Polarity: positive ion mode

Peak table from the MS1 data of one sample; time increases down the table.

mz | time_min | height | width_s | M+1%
288.976 | 1.56 | 6.1e0 | 3 | -
335.959 | 1.56 | 2.9e1 | 7 | -
287.994 | 1.56 | 2.4e1 | 4 | -
104.114 | 1.56 | 1.6e1 | 12 | -
185.952 | 1.56 | 1.1e1 | 4 | -
114.982 | 1.56 | 9.1e0 | 4 | -
125.029 | 1.56 | 8.8e0 | 4 | -
381.088 | 1.57 | 3.5e1 | 6 | -
673.189 | 1.57 | 5.1e0 | 3 | -
395.001 | 1.58 | 1.3e1 | 2 | -
344.939 | 1.59 | 6.4e0 | 5 | -
202.957 | 1.59 | 6.1e0 | 4 | -
544.130 | 1.60 | 8.1e0 | 4 | -
144.976 | 1.60 | 5.1e0 | 5 | -
406.165 | 1.61 | 1.0e1 | 4 | -
229.163 | 1.62 | 3.2e1 | 3 | -
112.967 | 1.62 | 8.1e0 | 4 | -
153.050 | 1.62 | 5.1e0 | 4 | -
130.057 | 1.62 | 3.6e1 | 6 | -
187.116 | 1.62 | 1.4e1 | 3 | -
133.067 | 1.62 | 6.1e0 | 8 | -
113.967 | 1.64 | 2.6e1 | 3 | -
155.008 | 1.64 | 2.2e1 | 2 | -
135.949 | 1.64 | 6.1e0 | 8 | -
415.108 | 1.65 | 7.1e0 | 3 | -
229.992 | 1.66 | 6.1e0 | 5 | -
118.948 | 1.66 | 6.1e0 | 5 | -
205.954 | 1.67 | 7.1e0 | 3 | -
188.105 | 1.67 | 7.1e0 | 3 | -
185.007 | 1.68 | 1.8e1 | 5 | -
361.970 | 1.68 | 8.1e0 | 3 | -
348.080 | 1.69 | 2.4e1 | 6 | -
241.160 | 1.69 | 5.1e0 | 4 | -
346.147 | 1.70 | 1.0e1 | 4 | -
381.097 | 1.71 | 1.8e1 | 2 | -
106.049 | 1.71 | 8.1e0 | 6 | -
161.004 | 1.71 | 5.4e0 | 9 | -
120.070 | 1.71 | 5.1e0 | 4 | -
116.076 | 1.71 | 4.1e0 | 4 | -
117.943 | 1.73 | 8.1e0 | 6 | -
115.046 | 1.74 | 7.1e0 | 4 | -
187.120 | 1.74 | 7.1e0 | 5 | -
121.069 | 1.76 | 2.0e1 | 7 | -
231.978 | 1.78 | 4.1e0 | 4 | -
147.050 | 1.78 | 1.8e1 | 4 | -
128.958 | 1.78 | 1.7e1 | 4 | -
524.214 | 1.79 | 1.0e1 | 4 | -
385.099 | 1.80 | 3.2e1 | 3 | -
538.140 | 1.80 | 1.9e1 | 5 | -
130.970 | 1.80 | 1.6e1 | 5 | -
338.105 | 1.80 | 1.5e1 | 3 | -
104.108 | 1.81 | 9.5e0 | 8 | -
242.994 | 1.81 | 5.1e0 | 3 | -
114.979 | 1.82 | 8.1e0 | 5 | -
158.967 | 1.83 | 2.7e1 | 8 | -
229.163 | 1.83 | 4.1e1 | 7 | -
130.975 | 1.84 | 2.4e1 | 8 | -
124.057 | 1.86 | 8.2e0 | 4 | -
119.055 | 1.87 | 3.8e1 | 4 | -
290.989 | 1.87 | 3.2e1 | 4 | -
102.097 | 1.87 | 2.0e1 | 38 | -
145.019 | 1.87 | 1.2e1 | 9 | -
213.129 | 1.87 | 1.0e1 | 3 | -
104.113 | 1.87 | 1.0e1 | 8 | -
167.062 | 1.87 | 9.3e0 | 3 | -
307.587 | 1.88 | 4.3e1 | 2 | -
308.108 | 1.89 | 3.8e1 | 4 | -
350.046 | 1.89 | 1.7e1 | 3 | -
218.962 | 1.89 | 8.1e0 | 5 | -
112.964 | 1.89 | 5.1e0 | 3 | -
241.163 | 1.89 | 3.8e1 | 7 | -
159.038 | 1.89 | 1.4e1 | 5 | -
170.056 | 1.92 | 3.9e1 | 3 | -
142.055 | 1.92 | 2.4e1 | 4 | -
233.164 | 1.92 | 2.0e1 | 3 | -
189.132 | 1.92 | 2.0e1 | 4 | -
120.084 | 1.92 | 7.1e0 | 5 | -
113.972 | 1.93 | 3.7e1 | 10 | -
118.084 | 1.94 | 7.6e0 | 5 | -
349.079 | 1.94 | 3.0e1 | 4 | -
114.977 | 1.94 | 1.0e1 | 2 | -
130.977 | 1.95 | 2.0e1 | 5 | -
201.019 | 1.98 | 9.0e0 | 4 | -
241.170 | 1.99 | 3.4e1 | 3 | -
247.140 | 1.99 | 2.3e1 | 4 | -
121.073 | 1.99 | 1.9e1 | 4 | -
142.976 | 2.00 | 7.1e0 | 5 | -
173.133 | 2.00 | 5.1e0 | 3 | -
148.073 | 2.00 | 5.1e0 | 6 | -
143.976 | 2.00 | 9.1e0 | 4 | -
128.963 | 2.01 | 2.1e1 | 4 | -
130.971 | 2.01 | 1.9e1 | 5 | -
230.158 | 2.01 | 6.1e0 | 4 | -
116.075 | 2.03 | 2.7e1 | 5 | -
474.222 | 2.04 | 1.6e1 | 3 | -
258.150 | 2.05 | 2.1e1 | 5 | -
193.136 | 2.05 | 1.1e1 | 4 | -
284.111 | 2.05 | 4.3e1 | 4 | -
111.982 | 2.05 | 6.1e0 | 5 | -
202.953 | 2.06 | 4.1e0 | 4 | -
111.034 | 2.07 | 9.6e0 | 4 | -
239.111 | 2.08 | 2.0e1 | 4 | -
117.946 | 2.08 | 5.1e0 | 6 | -
130.048 | 2.08 | 5.1e0 | 5 | -
229.159 | 2.09 | 2.5e1 | 6 | -
130.055 | 2.09 | 6.4e0 | 3 | -
128.957 | 2.10 | 3.7e1 | 6 | -
171.035 | 2.12 | 1.6e1 | 4 | -
185.987 | 2.12 | 1.5e1 | 5 | -
184.068 | 2.12 | 1.3e1 | 2 | -
145.938 | 2.12 | 1.2e1 | 3 | -
241.167 | 2.13 | 1.8e1 | 5 | -
185.994 | 2.13 | 1.1e1 | 7 | -
246.158 | 2.13 | 9.8e0 | 4 | -
145.974 | 2.13 | 9.0e0 | 4 | -
113.023 | 2.13 | 4.1e0 | 5 | -
111.027 | 2.14 | 9.1e0 | 7 | -
137.062 | 2.14 | 5.0e0 | 3 | -
258.898 | 2.15 | 8.1e0 | 5 | -
171.148 | 2.16 | 4.1e0 | 3 | -
130.057 | 2.16 | 5.1e0 | 4 | -
245.000 | 2.17 | 6.1e0 | 4 | -
127.045 | 2.18 | 5.1e0 | 6 | -
366.145 | 2.20 | 9.1e0 | 4 | -
142.972 | 2.22 | 1.2e1 | 4 | -
185.022 | 2.22 | 6.1e0 | 4 | -
182.979 | 2.23 | 1.1e1 | 2 | -
150.060 | 2.24 | 1.9e1 | 4 | -
111.029 | 2.24 | 9.1e0 | 5 | -
208.953 | 2.24 | 6.1e0 | 3 | -
145.936 | 2.26 | 8.1e0 | 5 | -
128.961 | 2.27 | 2.7e1 | 3 | -
160.082 | 2.27 | 2.6e1 | 3 | -
121.034 | 2.27 | 7.1e0 | 3 | -
258.895 | 2.28 | 6.1e0 | 4 | -
112.023 | 2.28 | 4.1e0 | 5 | -
310.182 | 2.30 | 6.1e0 | 4 | -
143.968 | 2.31 | 1.1e1 | 4 | -
130.053 | 2.31 | 7.1e0 | 5 | -
374.200 | 2.31 | 4.1e0 | 3 | -
140.054 | 2.32 | 1.2e1 | 3 | -
303.150 | 2.32 | 1.0e1 | 5 | -
110.025 | 2.32 | 9.1e0 | 2 | -
158.003 | 2.32 | 7.1e0 | 6 | -
155.007 | 2.33 | 3.0e1 | 4 | -
283.141 | 2.34 | 4.2e1 | 2 | -
185.009 | 2.34 | 5.1e0 | 4 | -
120.088 | 2.35 | 7.1e0 | 10 | -
128.955 | 2.36 | 2.8e1 | 8 | -
111.971 | 2.36 | 5.1e0 | 3 | -
182.081 | 2.37 | 5.4e0 | 5 | -
158.966 | 2.38 | 3.3e1 | 3 | -
106.999 | 2.38 | 5.1e0 | 3 | -
130.973 | 2.39 | 2.7e1 | 16 | -
111.024 | 2.39 | 1.6e1 | 4 | -
142.964 | 2.39 | 8.1e0 | 4 | -
215.150 | 2.40 | 1.4e1 | 8 | -
102.020 | 2.40 | 6.1e0 | 5 | -
322.089 | 2.40 | 4.1e0 | 4 | -
305.128 | 2.42 | 2.0e1 | 4 | -
321.102 | 2.42 | 2.0e1 | 5 | -
201.018 | 2.42 | 1.2e1 | 5 | -
186.962 | 2.43 | 1.4e1 | 3 | -
158.009 | 2.43 | 1.2e1 | 4 | -
129.021 | 2.44 | 4.1e0 | 5 | -
158.967 | 2.44 | 4.4e1 | 8 | -
155.007 | 2.44 | 2.5e1 | 4 | -
114.974 | 2.45 | 1.3e1 | 3 | -
112.019 | 2.46 | 5.1e0 | 4 | -
145.942 | 2.47 | 9.1e0 | 5 | -
102.096 | 2.49 | 2.5e1 | 21 | -
117.967 | 2.49 | 5.3e0 | 5 | -
435.177 | 2.49 | 9.9e0 | 4 | -
454.177 | 2.49 | 7.1e0 | 6 | -
169.990 | 2.49 | 6.1e0 | 4 | -
159.982 | 2.49 | 5.1e0 | 5 | -
452.178 | 2.50 | 4.3e1 | 4 | -
155.005 | 2.50 | 2.6e1 | 3 | -
189.965 | 2.52 | 2.0e1 | 3 | -
185.992 | 2.52 | 1.8e1 | 5 | -
111.980 | 2.52 | 5.1e0 | 5 | -
318.178 | 2.54 | 2.0e1 | 3 | -
186.966 | 2.54 | 1.4e1 | 6 | -
201.023 | 2.55 | 1.2e1 | 5 | -
107.052 | 2.55 | 1.1e1 | 4 | -
534.230 | 2.55 | 1.6e1 | 2 | -
215.144 | 2.55 | 1.2e1 | 5 | -
149.063 | 2.56 | 4.0e1 | 4 | -
103.060 | 2.56 | 3.6e1 | 3 | -
112.966 | 2.56 | 9.1e0 | 4 | -
746.393 | 2.56 | 8.1e0 | 5 | -
505.104 | 2.56 | 6.1e0 | 5 | -
112.023 | 2.56 | 4.1e0 | 5 | -
117.936 | 2.57 | 7.1e0 | 3 | -
333.226 | 2.58 | 8.1e0 | 2 | -
142.977 | 2.58 | 5.1e0 | 4 | -
139.031 | 2.59 | 6.1e0 | 6 | -
102.018 | 2.59 | 5.1e0 | 8 | -
111.983 | 2.61 | 1.2e1 | 5 | -
286.182 | 2.61 | 7.1e0 | 3 | -
